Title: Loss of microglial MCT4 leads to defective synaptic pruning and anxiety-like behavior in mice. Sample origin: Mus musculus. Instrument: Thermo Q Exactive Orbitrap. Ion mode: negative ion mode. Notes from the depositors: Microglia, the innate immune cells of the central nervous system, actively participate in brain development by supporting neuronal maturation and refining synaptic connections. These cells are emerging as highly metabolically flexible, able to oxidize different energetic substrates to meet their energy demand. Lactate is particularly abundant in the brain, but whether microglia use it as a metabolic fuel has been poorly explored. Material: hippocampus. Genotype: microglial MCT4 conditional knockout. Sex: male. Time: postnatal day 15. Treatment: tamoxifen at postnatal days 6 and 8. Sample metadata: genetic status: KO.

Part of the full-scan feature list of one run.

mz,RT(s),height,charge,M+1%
307.052,109,3.1e4,-,-
299.006,109,2.6e4,-,-
295.137,109,2.3e4,-,-
321.068,109,1.9e4,-,-
375.042,109,1.1e4,-,-
170.027,109,1.0e4,-,-
298.010,109,9.8e3,-,-
149.943,109,7.7e3,-,-
357.013,110,9.9e4,1,17
342.997,110,8.7e4,1,24
397.066,110,5.7e4,1,21
383.051,110,5.6e4,1,18
360.976,110,4.4e4,-,-
174.055,110,4.4e4,-,-
283.137,110,4.0e4,-,-
337.045,110,3.7e4,-,-
206.979,110,3.5e4,-,-
332.945,110,3.5e4,-,-
270.975,110,3.2e4,-,-
393.962,110,3.1e4,-,-
374.992,110,2.7e4,-,-
135.044,110,2.5e4,-,-
318.929,110,2.5e4,-,-
178.942,110,2.1e4,-,-
518.069,110,1.8e4,1,50
302.963,110,1.7e4,-,-
325.202,110,1.7e4,-,-
211.928,110,1.6e4,-,-
503.946,110,1.5e4,-,-
297.013,110,1.4e4,-,-
331.971,110,1.4e4,-,-
485.973,110,1.4e4,-,-
117.946,110,1.4e4,-,-
194.923,110,1.3e4,-,-
499.989,110,1.3e4,-,-
147.920,110,1.2e4,-,-
498.992,110,9.4e3,-,-
423.005,110,9.3e3,-,-
274.932,110,8.9e3,-,-
518.961,110,8.4e3,-,-
410.986,110,8.4e3,-,-
303.111,110,8.1e3,-,-
271.940,110,6.0e4,-,-
364.933,110,3.3e4,-,-
378.949,110,3.2e4,-,-
119.034,110,3.0e4,-,-
350.917,110,2.7e4,-,-
119.961,110,2.2e4,-,-
202.025,110,2.2e4,-,-
211.918,110,2.2e4,-,-
275.929,110,1.4e4,-,-
317.976,110,1.4e4,-,-
316.978,110,1.3e4,-,-
182.988,110,1.3e4,-,-
380.944,110,1.1e4,-,-
269.176,110,1.1e4,-,-
317.036,110,9.2e3,-,-
123.044,110,8.5e3,-,-
176.969,111,1.0e5,-,-
208.108,111,9.5e4,-,-
135.944,111,8.4e4,-,-
313.114,111,5.3e4,-,-
130.963,111,5.3e4,-,-
193.926,111,5.2e4,-,-
220.996,111,5.1e4,-,-
162.933,111,5.0e4,-,-
208.939,111,4.9e4,-,-
209.102,111,4.4e4,-,-
346.960,111,4.0e4,-,-
284.990,111,3.5e4,-,-
365.931,111,3.1e4,-,-
351.915,111,2.6e4,-,-
100.932,111,2.5e4,-,-
392.965,111,2.2e4,-,-
191.983,111,2.2e4,-,-
289.945,111,2.1e4,-,-
102.932,111,2.0e4,-,-
161.936,111,1.7e4,-,-
178.947,111,1.7e4,-,-
132.959,111,1.4e4,-,-
148.918,111,1.4e4,-,-
192.958,111,1.3e4,-,-
328.876,111,1.3e4,-,-
116.948,111,1.3e4,-,-
327.878,111,1.2e4,-,-
342.891,111,1.1e4,-,-
153.923,111,1.1e4,-,-
361.062,111,1.1e4,-,-
210.930,111,9.5e3,-,-
148.938,111,9.4e3,-,-
103.955,111,9.2e3,-,-
231.978,111,8.6e3,-,-
261.025,111,8.1e3,-,-
104.927,111,7.8e3,-,-
197.913,111,6.8e3,-,-
238.969,111,9.3e4,-,-
225.061,111,8.9e4,-,-
253.093,111,6.3e4,-,-
310.028,111,4.6e4,-,-
309.153,111,4.5e4,-,-
379.946,111,3.9e4,-,-
478.293,111,3.3e4,1,33
137.939,111,3.2e4,-,-
178.965,111,3.2e4,-,-
240.968,111,2.9e4,-,-
224.121,111,2.8e4,-,-
337.900,111,2.8e4,-,-
146.922,111,2.7e4,-,-
224.953,111,2.5e4,-,-
162.953,111,2.3e4,-,-
144.922,111,2.2e4,-,-
105.959,111,2.1e4,-,-
241.180,111,1.9e4,-,-
336.902,111,1.9e4,-,-
486.989,111,1.8e4,-,-
288.947,111,1.8e4,-,-
211.046,111,1.7e4,-,-
370.923,111,1.7e4,-,-
147.945,111,1.7e4,-,-
91.930,111,1.6e4,-,-
369.924,111,1.5e4,-,-
176.959,111,1.4e4,-,-
238.975,111,1.4e4,-,-
501.004,111,1.3e4,-,-
175.951,111,1.3e4,-,-
366.929,111,1.2e4,-,-
471.975,111,1.2e4,-,-
582.377,111,1.2e4,-,-
337.062,111,1.2e4,-,-
91.920,111,1.2e4,-,-
554.346,111,1.1e4,-,-
204.983,111,1.1e4,-,-
352.913,111,9.9e3,-,-
229.929,111,9.2e3,-,-
133.941,111,9.2e3,-,-
190.985,111,7.4e3,-,-
208.104,111,4.9e4,-,-
277.144,111,2.5e4,-,-
132.866,111,2.0e4,-,-
153.913,111,1.2e4,-,-
500.006,111,9.9e3,-,-
90.922,111,7.5e3,-,-
256.926,111,7.2e3,-,-
141.091,112,2.1e4,-,-
303.961,112,1.8e4,-,-
544.267,112,1.3e4,-,-
552.330,112,1.2e4,-,-
241.038,112,1.1e4,-,-
213.014,112,6.9e3,-,-
323.168,112,3.0e4,-,-
257.175,112,1.5e4,-,-
108.922,113,8.1e3,-,-
279.163,113,7.4e4,-,-
555.272,113,6.0e4,-,-
163.839,113,7.6e3,-,-
165.836,113,7.4e3,-,-
101.034,113,5.3e3,-,-
138.018,114,9.0e4,-,-
223.124,114,7.7e4,-,-
151.039,114,5.0e4,-,-
410.237,114,5.0e4,-,-
199.133,114,4.3e4,-,-
283.191,114,2.7e4,-,-
127.896,114,2.3e4,-,-
360.066,114,2.1e4,-,-
343.212,114,2.0e4,-,-
267.109,114,1.5e4,-,-
273.075,114,1.1e4,-,-
93.000,114,1.0e4,-,-
284.103,114,1.0e4,-,-
419.283,114,9.2e3,-,-
241.108,114,7.0e3,-,-
257.102,114,6.7e3,-,-
100.002,114,6.4e3,-,-
156.000,114,6.3e3,-,-
94.979,114,7.8e4,-,-
597.304,114,6.3e4,-,-
183.010,114,2.9e4,-,-
337.184,114,2.8e4,-,-
707.676,114,2.6e4,3,96
522.283,114,2.0e4,-,-
238.097,114,1.8e4,-,-
268.192,114,1.5e4,-,-
291.160,114,1.3e4,-,-
211.127,114,1.2e4,-,-
305.032,114,1.0e4,-,-
346.049,114,9.8e3,-,-
500.278,114,8.8e3,-,-
211.133,114,6.8e3,-,-
214.832,114,6.8e3,-,-
187.097,114,6.5e3,-,-
397.226,115,4.7e4,-,-
393.171,115,1.5e4,-,-
572.297,115,1.4e4,-,-
269.212,115,1.3e4,-,-
524.278,115,1.2e4,-,-
156.065,115,1.2e4,-,-
830.591,115,1.0e4,-,-
359.119,115,9.8e3,-,-
359.171,115,8.3e3,-,-
